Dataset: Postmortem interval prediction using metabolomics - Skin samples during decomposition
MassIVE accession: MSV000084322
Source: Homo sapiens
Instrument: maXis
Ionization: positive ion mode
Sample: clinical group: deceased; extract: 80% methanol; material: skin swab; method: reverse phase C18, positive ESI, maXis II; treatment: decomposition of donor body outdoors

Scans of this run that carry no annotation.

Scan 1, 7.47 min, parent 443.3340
++++, > 50 % | 203.018 / 441.376 / 315.143 / 441.316 / 423.334 / 259.084
+++, 20–50 % | 201.158 / 371.220 / 441.252 / 189.172 / 185.003 / 211.124 / 206.187 / 303.194 / 303.231 / 343.178 / 398.370 / 389.169 / 135.099 / 316.229 / 175.081
++, 5–20 % | 156.992 / 263.235 / 220.121 / 113.019 / 214.088 / 355.189 / 112.054 / 205.199 / 145.102 / 245.157 / 297.118 / 353.288 / 201.125 / 207.128 / 224.997

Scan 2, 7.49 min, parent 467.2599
++++, > 50 % | 467.266
+++, 20–50 % | 200.105 / 195.026 / 430.347 / 197.120 / 373.255 / 135.115 / 377.319 / 294.019 / 415.314 / 316.301 / 291.283 / 109.099
++, 5–20 % | 133.026 / 295.214 / 449.389 / 451.329 / 105.031 / 447.343 / 256.215 / 365.179 / 173.117 / 226.180 / 283.235 / 163.078 / 257.199 / 299.258 / 447.375 / 209.106 / 327.297 / 424.296 / 452.340 / 465.334 / 239.150 / 337.150 / 385.313

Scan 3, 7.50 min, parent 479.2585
++++, > 50 % | 479.263
++, 5–20 % | 423.187 / 425.270 / 135.121 / 461.358 / 459.359
+, ≤ 5 % | 441.382 / 131.084 / 377.177 / 463.302 / 441.328 / 276.075 / 451.353 / 424.180 / 205.110 / 273.249 / 263.142 / 273.174 / 405.210 / 456.125 / 330.167 / 417.383 / 430.166 / 444.318 / 434.254 / 219.013 / 109.105 / 413.312 / 250.120 / 431.312 / 395.283 / 247.229 / 477.236 / 179.151 / 172.999 / 325.182

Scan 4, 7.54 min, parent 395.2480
++++, > 50 % | 395.243
+++, 20–50 % | 393.348 / 173.143 / 88.042 / 241.205 / 259.129 / 315.228 / 133.088 / 182.047 / 393.375
++, 5–20 % | 95.087 / 255.182 / 379.317 / 283.239 / 359.140 / 187.153 / 278.193 / 269.218 / 157.081 / 147.109 / 240.232 / 266.195 / 307.130 / 181.059 / 277.220 / 337.109 / 377.348 / 393.195 / 343.342

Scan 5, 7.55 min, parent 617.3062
++++, > 50 % | 617.306
++, 5–20 % | 259.035 / 269.134 / 561.247 / 315.094 / 389.170
+, ≤ 5 % | 179.069 / 275.035 / 562.256 / 390.181 / 351.147 / 331.089 / 543.247 / 487.176 / 231.038 / 515.235 / 615.408 / 289.115 / 195.054 / 409.352 / 517.251 / 389.051 / 159.100 / 277.046 / 543.173 / 260.040 / 351.290 / 221.139 / 348.137 / 401.269 / 515.176 / 349.100 / 387.121 / 243.128 / 213.067 / 314.994

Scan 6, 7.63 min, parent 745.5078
++++, > 50 % | 745.509
++, 5–20 % | 365.140
+, ≤ 5 % | 727.539 / 743.451 / 337.110 / 315.093 / 435.198 / 233.077 / 435.239 / 741.407 / 677.316 / 301.062 / 279.088 / 459.300 / 463.166 / 440.260 / 171.095 / 241.204 / 309.176 / 234.069 / 217.069 / 419.193 / 107.091 / 292.170 / 552.335 / 659.435 / 261.092 / 422.357 / 743.388 / 310.295 / 326.203 / 411.211 / 742.485 / 281.195 / 279.156 / 419.348

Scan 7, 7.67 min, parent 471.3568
++++, > 50 % | 469.331
+++, 20–50 % | 233.074 / 455.313 / 454.345 / 453.337 / 425.327 / 192.160 / 205.120 / 217.115 / 335.217 / 263.234 / 405.259 / 167.118 / 261.113 / 161.139
++, 5–20 % | 137.112 / 191.183 / 211.027 / 247.158 / 271.182 / 269.235 / 203.184 / 455.352 / 171.012 / 203.162 / 243.145 / 433.100 / 133.105 / 247.110 / 300.217 / 408.733 / 455.402 / 451.325 / 456.310 / 335.258 / 149.135

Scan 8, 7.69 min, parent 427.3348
++++, > 50 % | 109.103 / 425.329 / 411.356 / 425.379 / 203.184 / 95.085 / 393.305 / 411.296 / 157.108 / 173.090 / 96.094 / 99.081 / 243.213 / 351.324 / 135.119 / 219.210 / 216.153 / 312.286 / 411.121 / 362.177 / 189.157 / 338.293
+++, 20–50 % | 265.215 / 139.113 / 327.221 / 389.342 / 163.151 / 231.165 / 411.389 / 407.348 / 179.150 / 405.245 / 335.299 / 187.153 / 241.201 / 290.191

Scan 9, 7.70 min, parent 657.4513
++++, > 50 % | 657.442
++, 5–20 % | 322.127 / 655.376 / 249.006 / 333.092 / 336.213 / 189.114 / 233.096 / 495.372 / 95.079 / 241.067 / 638.422 / 181.166 / 176.141 / 351.190 / 262.874 / 445.236 / 483.323 / 99.082 / 280.204 / 292.179 / 421.275 / 381.293 / 405.332 / 315.236 / 333.223 / 325.208 / 337.099 / 377.316 / 437.360 / 190.119 / 175.121 / 233.177 / 501.895 / 624.349 / 268.141

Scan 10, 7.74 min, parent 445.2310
++++, > 50 % | 445.230 / 443.325
+++, 20–50 % | 427.353 / 233.077
++, 5–20 % | 427.319 / 405.263 / 179.069 / 273.185 / 425.359 / 443.269 / 426.344 / 259.018 / 428.308 / 333.111 / 389.179 / 161.134 / 313.268 / 130.066 / 201.120 / 215.115 / 424.329 / 296.251 / 106.044 / 316.060 / 427.263 / 428.349 / 143.107 / 185.152 / 315.057 / 173.083 / 399.361 / 409.349 / 261.153 / 315.089 / 149.135 / 217.195

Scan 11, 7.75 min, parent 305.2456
++++, > 50 % | 305.249
+++, 20–50 % | 107.059 / 89.012
++, 5–20 % | 201.144 / 145.087 / 261.141 / 303.267 / 148.079 / 247.150 / 286.167

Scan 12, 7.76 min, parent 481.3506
++++, > 50 % | 481.351
++, 5–20 % | 189.115 / 125.102 / 239.239 / 110.110 / 465.274 / 227.131 / 479.246 / 226.103
+, ≤ 5 % | 107.084 / 199.092 / 231.048 / 126.101 / 277.052 / 95.088 / 189.059 / 157.142 / 232.180 / 293.265 / 153.079 / 97.103 / 423.349 / 171.107 / 463.297 / 131.073 / 143.107 / 268.166 / 227.103 / 283.238 / 479.336 / 91.050 / 323.155 / 180.984 / 479.195 / 301.212 / 299.184

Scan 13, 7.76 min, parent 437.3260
++++, > 50 % | 437.324
++, 5–20 % | 312.268 / 311.289 / 311.260 / 324.283 / 435.328 / 419.317 / 180.995 / 206.147 / 175.098 / 215.180 / 227.177 / 419.383 / 137.122 / 125.013 / 379.258
+, ≤ 5 % | 213.178 / 241.144 / 262.208 / 313.215 / 435.277 / 171.119 / 285.171 / 420.376 / 417.351 / 208.213 / 107.083 / 124.092 / 266.179 / 273.179 / 365.252 / 115.079 / 121.104 / 357.342 / 393.241 / 231.125

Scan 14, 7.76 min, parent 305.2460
++++, > 50 % | 145.024 / 168.002 / 97.102 / 245.153 / 289.272

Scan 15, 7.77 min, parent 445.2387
++++, > 50 % | 445.237
+++, 20–50 % | 427.353 / 443.339 / 409.327
++, 5–20 % | 269.192 / 107.090 / 177.164 / 233.154 / 315.103 / 389.152 / 285.265 / 164.109 / 399.371 / 407.315 / 325.246 / 171.112 / 179.068 / 243.181 / 297.181 / 97.102 / 311.238 / 270.155 / 121.106 / 179.181 / 173.126 / 177.038 / 273.180 / 245.188 / 251.177 / 428.344 / 135.086 / 219.131 / 272.209 / 187.082 / 259.034 / 269.237

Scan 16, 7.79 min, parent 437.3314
++++, > 50 % | 437.333
+++, 20–50 % | 435.369 / 189.171 / 324.259
++, 5–20 % | 311.284 / 321.329 / 176.150 / 421.316 / 243.195 / 291.185 / 177.128 / 159.122 / 139.117 / 165.124 / 177.168 / 244.147 / 417.336 / 121.084 / 234.159 / 204.178 / 293.230 / 312.277 / 245.179 / 324.296 / 215.183 / 241.206 / 375.299 / 197.206 / 301.192 / 179.139 / 191.145 / 419.420 / 231.183 / 261.190 / 274.976 / 159.103

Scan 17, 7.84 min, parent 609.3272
++++, > 50 % | 609.319
++, 5–20 % | 553.263 / 497.200 / 607.382 / 255.141 / 479.177 / 297.250 / 591.357 / 403.232 / 351.161 / 291.197 / 366.161 / 507.265 / 546.357 / 592.485 / 292.211 / 389.381 / 456.340 / 231.179 / 438.350 / 593.446
+, ≤ 5 % | 177.113 / 185.134 / 233.159 / 594.440 / 141.066 / 361.280 / 441.135 / 480.227 / 419.365 / 299.190 / 109.099 / 135.121 / 349.055 / 189.071 / 265.113

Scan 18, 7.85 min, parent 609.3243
++++, > 50 % | 609.318
++, 5–20 % | 553.256 / 607.392 / 367.057 / 97.015 / 181.119 / 505.365 / 371.364 / 189.117 / 381.174 / 175.122 / 438.304 / 479.268 / 107.085 / 275.174 / 467.315 / 111.126 / 534.330 / 465.321 / 424.143 / 422.352 / 179.099 / 277.256 / 570.326 / 171.117 / 279.234 / 461.256 / 209.117 / 283.259 / 497.154 / 127.066 / 167.088 / 485.351 / 437.333 / 275.159 / 295.232

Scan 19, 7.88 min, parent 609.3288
++++, > 50 % | 609.328
+++, 20–50 % | 553.247
++, 5–20 % | 497.208 / 607.419 / 189.120 / 441.138 / 591.475 / 591.434 / 267.150 / 295.232 / 265.256 / 261.109 / 161.110 / 403.321 / 497.163 / 185.067 / 606.433 / 367.111 / 215.138 / 179.143 / 307.274 / 479.257 / 505.312 / 275.048 / 283.191 / 161.132 / 237.171 / 319.161 / 279.243 / 319.228 / 442.151 / 423.013 / 105.053 / 294.213 / 493.376 / 606.292

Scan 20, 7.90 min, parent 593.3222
++++, > 50 % | 591.436 / 591.341 / 219.131
+++, 20–50 % | 101.061 / 275.074 / 295.241 / 277.176 / 278.230 / 294.242 / 401.253 / 371.217 / 435.320 / 103.069 / 537.272 / 560.418 / 307.233 / 123.121 / 183.141 / 298.244 / 245.119 / 265.247 / 309.206 / 161.140 / 590.332 / 251.124 / 435.201 / 195.139 / 469.355 / 109.097 / 137.064 / 288.232 / 179.145 / 536.260 / 149.135 / 259.199 / 538.271

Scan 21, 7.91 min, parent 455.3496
++++, > 50 % | 453.317 / 453.355 / 187.146 / 395.338 / 162.127 / 189.162 / 157.058 / 423.328 / 453.401 / 437.342 / 183.098 / 199.132
+++, 20–50 % | 175.103 / 95.091 / 373.343 / 200.154 / 231.123 / 285.207 / 237.151 / 331.258 / 311.247 / 189.117 / 379.280 / 437.263 / 283.155 / 135.083 / 417.408 / 216.167 / 340.262 / 109.104 / 213.138 / 303.236 / 161.094 / 187.108 / 215.005 / 309.247

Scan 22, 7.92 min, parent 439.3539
++++, > 50 % | 439.349 / 421.341
+++, 20–50 % | 437.333 / 437.205 / 437.266 / 189.166 / 117.067 / 219.177 / 249.200 / 340.271 / 107.083 / 229.155 / 112.123 / 328.200 / 81.069 / 233.156 / 133.064 / 173.098 / 247.164 / 422.334 / 218.160 / 437.300 / 343.268 / 245.133 / 147.122 / 219.110 / 185.026 / 201.115
++, 5–20 % | 133.086 / 187.146 / 163.149 / 313.255 / 189.112 / 193.096 / 165.090 / 248.175

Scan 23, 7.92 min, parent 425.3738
++++, > 50 % | 180.989 / 425.370 / 203.178
+++, 20–50 % | 245.191 / 198.997 / 121.102 / 283.228 / 111.077 / 423.300 / 109.105 / 325.292 / 288.252 / 409.387 / 189.163 / 180.960 / 264.248 / 218.192 / 137.135 / 147.112 / 352.302 / 135.122 / 201.151 / 365.277 / 391.395 / 316.281 / 141.096 / 166.144 / 233.196 / 165.093 / 192.188 / 201.120 / 109.087 / 340.291 / 389.332 / 341.165 / 297.251

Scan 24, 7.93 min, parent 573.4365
++++, > 50 % | 573.429
+++, 20–50 % | 365.136
++, 5–20 % | 311.085 / 149.053 / 389.296 / 277.180 / 337.100 / 511.282 / 330.163 / 441.215 / 529.398 / 274.219 / 337.027 / 571.389
+, ≤ 5 % | 533.351 / 570.453 / 242.198 / 245.178 / 332.986 / 189.132 / 207.043 / 313.206 / 255.022 / 317.194 / 555.281 / 190.116 / 507.480 / 246.165 / 338.105 / 258.040 / 319.275 / 327.300 / 351.139 / 360.249 / 455.349 / 493.315

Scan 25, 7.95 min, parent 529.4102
++++, > 50 % | 467.349 / 251.057 / 175.135 / 449.337 / 407.337 / 189.156 / 270.237 / 183.205 / 201.166 / 349.222 / 169.092 / 509.376 / 187.075 / 280.124 / 352.297 / 433.323 / 323.200 / 271.156 / 417.324 / 105.070 / 268.140 / 527.380 / 187.150 / 510.267 / 216.143 / 429.277 / 469.362 / 229.199 / 109.091 / 151.113 / 269.069
+++, 20–50 % | 219.176 / 235.161 / 426.274 / 247.158 / 467.315

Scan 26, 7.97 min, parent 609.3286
++++, > 50 % | 609.327 / 607.345
+++, 20–50 % | 553.262 / 607.303
++, 5–20 % | 497.186 / 553.216 / 479.174 / 551.279 / 607.480 / 441.148 / 419.324 / 187.121 / 313.232 / 221.141 / 607.203 / 245.228 / 326.178 / 606.417 / 498.189 / 169.113 / 201.125 / 227.140 / 405.362 / 442.128 / 295.084 / 375.152 / 307.197 / 155.106 / 247.203 / 298.258 / 213.131 / 251.892 / 367.117
+, ≤ 5 % | 162.888 / 599.440 / 536.249

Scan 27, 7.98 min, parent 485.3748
++++, > 50 % | 485.382
++, 5–20 % | 251.175 / 217.206 / 193.111 / 447.327 / 483.352 / 469.447 / 225.086 / 295.159 / 373.159 / 483.295
+, ≤ 5 % | 313.210 / 483.380 / 467.388 / 293.204 / 411.259 / 479.384 / 411.306

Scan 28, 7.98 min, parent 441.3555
++++, > 50 % | 441.354
++, 5–20 % | 425.336 / 439.338 / 163.076 / 186.164 / 439.299
+, ≤ 5 % | 340.278 / 369.259 / 255.904 / 195.065 / 233.075 / 335.039 / 423.332 / 111.111 / 133.090 / 383.341 / 159.095 / 267.168 / 312.254 / 421.346 / 135.117 / 383.082 / 389.391 / 366.286 / 425.228 / 203.104 / 393.370 / 405.335 / 423.266 / 219.176 / 265.191 / 300.122 / 274.233 / 201.177 / 427.804 / 434.861

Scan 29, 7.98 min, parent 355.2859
++++, > 50 % | 331.301 / 209.213 / 242.139 / 353.260 / 228.177 / 303.291 / 332.296 / 177.082 / 265.258 / 240.070
+++, 20–50 % | 165.120 / 227.198 / 155.138 / 335.173 / 135.113 / 283.246 / 335.317 / 286.207 / 337.308
++, 5–20 % | 241.156

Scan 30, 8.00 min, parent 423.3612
++++, > 50 % | 269.225 / 203.183 / 229.200 / 405.340 / 180.985 / 329.264 / 181.995 / 189.165
+++, 20–50 % | 151.099 / 191.154 / 246.223 / 201.164 / 175.150 / 243.229 / 272.242 / 95.093 / 192.186 / 403.250 / 287.184 / 291.131 / 175.115 / 243.194 / 198.997 / 223.131 / 388.365 / 172.129 / 321.218 / 349.280 / 421.330 / 178.155 / 252.186 / 406.367 / 421.138 / 255.213 / 191.180 / 227.119
